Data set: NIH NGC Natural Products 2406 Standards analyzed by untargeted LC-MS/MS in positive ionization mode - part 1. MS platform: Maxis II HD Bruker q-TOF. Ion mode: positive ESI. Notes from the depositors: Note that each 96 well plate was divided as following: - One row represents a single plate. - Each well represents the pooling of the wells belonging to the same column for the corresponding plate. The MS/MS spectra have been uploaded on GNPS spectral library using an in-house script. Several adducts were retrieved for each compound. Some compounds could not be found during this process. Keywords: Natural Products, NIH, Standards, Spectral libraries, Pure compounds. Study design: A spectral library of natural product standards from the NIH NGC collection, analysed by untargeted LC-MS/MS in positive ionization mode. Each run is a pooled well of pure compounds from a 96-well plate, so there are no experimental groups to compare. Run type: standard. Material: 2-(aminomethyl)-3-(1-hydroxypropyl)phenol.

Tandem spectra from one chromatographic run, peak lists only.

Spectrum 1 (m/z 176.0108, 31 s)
76.999 44
86.004 84
93.994 22
95.009 100
95.998 47
104.016 88
107.002 55
116.006 57
125.014 73
146.009 45

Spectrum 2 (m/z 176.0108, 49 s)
77.989 12
86.006 26
86.994 18
88.003 10
95.010 100
104.014 65
109.988 8
116.007 8
116.125 9
125.012 21

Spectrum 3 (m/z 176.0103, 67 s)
86.005 33
95.009 100
95.983 10
95.999 22
104.015 38
107.004 19
116.004 23
116.142 10
118.993 8
125.011 18

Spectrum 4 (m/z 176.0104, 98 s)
78.034 21
79.056 25
86.005 35
86.992 42
88.055 16
95.009 100
95.994 24
104.013 69
116.006 17
146.009 15

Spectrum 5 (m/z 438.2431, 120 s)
133.101 2
147.083 1
173.095 1
213.120 1
232.079 2
283.082 2
297.037 1
316.128 1
355.066 2
438.239 100

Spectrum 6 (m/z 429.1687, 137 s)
121.040 59
135.044 14
139.051 98
140.056 26
161.060 19
163.039 71
189.055 13
217.049 19
273.112 13
429.167 100

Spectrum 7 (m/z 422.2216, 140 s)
81.070 26
161.061 41
163.038 100
184.167 25
212.164 46
230.174 24
273.113 26
358.200 54
376.212 100
422.217 96

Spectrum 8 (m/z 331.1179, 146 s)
97.067 7
151.048 7
260.118 7
273.089 11
274.099 57
288.117 6
302.095 100
303.100 10
316.106 23
317.113 68

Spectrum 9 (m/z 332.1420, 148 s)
273.088 4
274.095 35
275.106 7
289.117 9
302.095 39
303.090 7
316.107 17
317.115 28
318.122 5
332.140 100

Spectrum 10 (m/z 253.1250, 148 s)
153.071 12
167.087 11
177.069 9
181.063 47
195.079 20
197.094 10
210.071 8
223.075 12
224.083 100
225.087 9

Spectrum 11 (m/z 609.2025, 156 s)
147.043 5
159.044 3
203.034 95
204.037 6
305.102 100
306.105 11

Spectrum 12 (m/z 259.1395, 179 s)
79.021 19
93.070 12
105.049 5
107.087 23
135.115 8
145.101 4
163.115 11
164.115 7
181.064 5
181.123 100

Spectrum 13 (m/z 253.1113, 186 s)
91.054 35
119.049 20
135.044 37
147.045 60
162.071 22
163.037 98
190.061 68
191.032 21
193.087 34
221.080 100

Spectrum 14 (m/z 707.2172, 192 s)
81.035 6
157.100 5
189.093 8
317.097 5
335.047 5
349.101 5
350.074 15
365.100 100
366.105 22
438.128 6

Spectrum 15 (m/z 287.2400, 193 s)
91.055 69
95.086 94
121.102 50
131.085 60
133.100 44
145.103 63
157.102 82
213.163 60
269.228 66
287.236 100

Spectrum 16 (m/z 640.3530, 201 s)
161.132 100
297.146 18
309.121 20
456.250 54
474.261 29
475.264 21
544.306 85
562.315 21
604.334 33
622.341 25

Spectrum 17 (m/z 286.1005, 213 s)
140.049 4
155.060 2
167.060 10
168.065 3
185.070 2
256.086 4
257.095 9
258.101 12
259.092 3
286.098 100

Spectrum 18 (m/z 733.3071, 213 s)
193.050 41
207.066 100
261.113 29
285.112 22
303.123 16
311.127 20
335.124 18
353.137 22
629.234 15
733.298 29

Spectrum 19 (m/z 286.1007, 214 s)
121.061 3
135.073 3
155.057 4
167.066 5
181.048 3
185.069 6
256.085 5
257.096 13
258.097 8
286.098 100

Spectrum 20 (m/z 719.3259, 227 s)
193.050 14
205.088 3
215.070 4
233.080 6
235.095 5
247.097 100
248.099 13
271.096 8
351.159 25
719.320 95

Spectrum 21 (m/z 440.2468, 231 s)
147.046 47
151.115 94
152.115 22
159.045 19
163.039 25
175.038 100
176.042 26
201.054 26
243.101 28
271.095 20

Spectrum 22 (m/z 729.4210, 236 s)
107.085 7
135.115 3
147.044 12
175.037 100
176.041 9
229.084 4
231.101 42
232.100 3
267.111 3
297.147 6

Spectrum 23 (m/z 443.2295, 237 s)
93.070 5
108.092 5
119.049 8
147.043 23
175.039 100
176.042 18
187.037 5
229.085 8
231.100 42
297.145 6

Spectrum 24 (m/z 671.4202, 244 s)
93.071 100
95.049 55
105.071 51
135.116 54
145.101 53
147.117 59
165.053 54
197.097 73
261.107 61
269.228 72

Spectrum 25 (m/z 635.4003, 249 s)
93.071 32
119.085 100
131.086 51
145.101 51
159.116 95
161.134 38
185.135 37
213.163 52
215.103 34
269.223 75

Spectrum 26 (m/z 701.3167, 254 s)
131.049 6
193.049 23
215.070 10
233.080 3
247.096 92
248.099 12
263.090 6
351.159 27
352.162 6
701.310 100

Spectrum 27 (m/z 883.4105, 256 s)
193.048 64
194.049 7
247.096 100
248.101 9
297.112 31
298.116 7
351.159 53
352.162 15
435.213 5
883.409 6

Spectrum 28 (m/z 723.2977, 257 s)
184.039 3
184.076 10
269.079 13
515.165 14
516.175 4
619.240 11
620.239 3
675.453 3
690.460 5
723.290 100

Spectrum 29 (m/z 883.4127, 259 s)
193.049 84
194.055 7
247.097 100
248.100 13
297.113 35
298.117 8
335.161 9
351.157 63
352.162 9
883.412 4

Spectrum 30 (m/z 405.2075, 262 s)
131.070 7
135.079 7
135.115 7
151.044 9
227.039 7
253.044 16
268.065 23
269.078 100
270.084 20
405.202 34

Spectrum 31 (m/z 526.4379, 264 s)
89.058 41
133.085 57
177.111 21
181.053 12
193.048 35
247.094 51
327.202 100
328.211 13
351.160 35
526.443 14

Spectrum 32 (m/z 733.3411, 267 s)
193.050 54
223.061 12
247.097 100
248.097 12
297.113 18
335.171 9
351.160 58
352.163 15
715.331 15
733.333 27

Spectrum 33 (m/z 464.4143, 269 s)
91.052 3
107.049 6
119.085 9
132.057 2
147.080 43
148.084 8
282.315 3
300.325 100
301.330 11

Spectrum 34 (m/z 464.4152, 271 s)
85.102 6
107.049 5
119.085 6
132.056 4
147.079 47
148.083 3
282.311 3
300.327 100
301.328 21
464.412 11

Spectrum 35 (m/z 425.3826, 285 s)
93.070 23
105.070 27
107.086 24
159.119 32
161.133 21
173.133 22
175.038 100
187.147 20
259.209 23
287.235 28

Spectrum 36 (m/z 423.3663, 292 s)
105.072 37
121.099 48
133.101 43
149.132 42
159.114 40
161.134 69
201.164 48
271.212 35
285.221 63
423.363 100

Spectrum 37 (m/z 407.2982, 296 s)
97.065 12
179.093 9
183.097 11
183.118 18
217.102 8
227.137 13
255.218 10
283.174 15
314.184 10
407.294 100

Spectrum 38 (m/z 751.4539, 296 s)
93.070 21
105.032 100
159.115 15
173.098 44
173.132 19
175.147 17
213.162 16
294.147 73
510.338 29
751.451 49

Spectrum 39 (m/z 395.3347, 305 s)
155.084 50
157.102 52
169.101 56
197.132 47
199.148 53
211.148 80
251.182 81
311.237 45
377.313 56
395.336 100

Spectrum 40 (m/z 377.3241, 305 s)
95.083 8
107.085 12
142.079 25
144.094 15
149.136 10
157.101 100
158.104 23
159.118 35
237.160 10
377.321 86

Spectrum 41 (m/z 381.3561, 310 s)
105.070 50
117.070 44
131.084 100
133.102 99
145.102 84
147.118 63
159.116 75
185.130 39
193.196 42
213.163 43

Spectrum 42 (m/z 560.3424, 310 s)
95.084 7
105.072 6
149.131 5
192.065 6
202.051 6
220.060 100
221.064 11
232.063 5
312.133 5
350.132 6

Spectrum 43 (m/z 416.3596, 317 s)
79.021 100
97.101 12
100.076 14
114.092 9
156.139 8
226.218 7
303.303 12
321.317 24
338.341 74
339.344 18

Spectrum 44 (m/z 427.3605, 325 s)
81.070 8
95.085 8
107.085 7
135.117 10
137.059 9
163.150 6
173.094 8
191.107 6
275.274 10
427.357 100

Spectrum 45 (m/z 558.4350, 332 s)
134.096 16
147.079 25
148.084 5
294.225 11
322.251 9
394.346 100
395.351 31
428.293 19
540.422 6
558.428 19

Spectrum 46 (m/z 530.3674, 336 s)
107.079 8
121.099 13
172.081 8
190.086 100
191.072 6
202.086 33
282.144 9
346.388 6
488.358 14
530.361 58

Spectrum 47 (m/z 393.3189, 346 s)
155.086 5
157.101 6
183.118 7
197.132 6
209.131 12
224.157 5
253.158 22
268.181 65
269.184 10
393.315 100

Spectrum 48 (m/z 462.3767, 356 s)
143.073 16
144.078 5
171.066 2
172.076 3
306.181 2
434.375 3
435.376 2
446.338 9
447.343 4
462.372 100

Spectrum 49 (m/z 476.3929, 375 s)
95.087 3
97.065 4
109.064 9
144.080 2
158.095 3
170.099 2
380.331 8
394.347 2
399.361 20
476.389 100

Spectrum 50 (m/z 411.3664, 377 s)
93.070 8
109.100 7
119.083 6
149.095 7
161.095 18
163.110 12
171.113 7
175.112 13
275.273 10
411.363 100

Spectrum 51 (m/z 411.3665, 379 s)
95.087 13
109.101 7
117.060 8
135.115 10
157.098 7
161.090 8
171.118 8
175.113 7
275.273 13
411.361 100

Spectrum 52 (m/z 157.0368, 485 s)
76.991 3
79.021 100
80.024 7
95.010 15
95.997 3
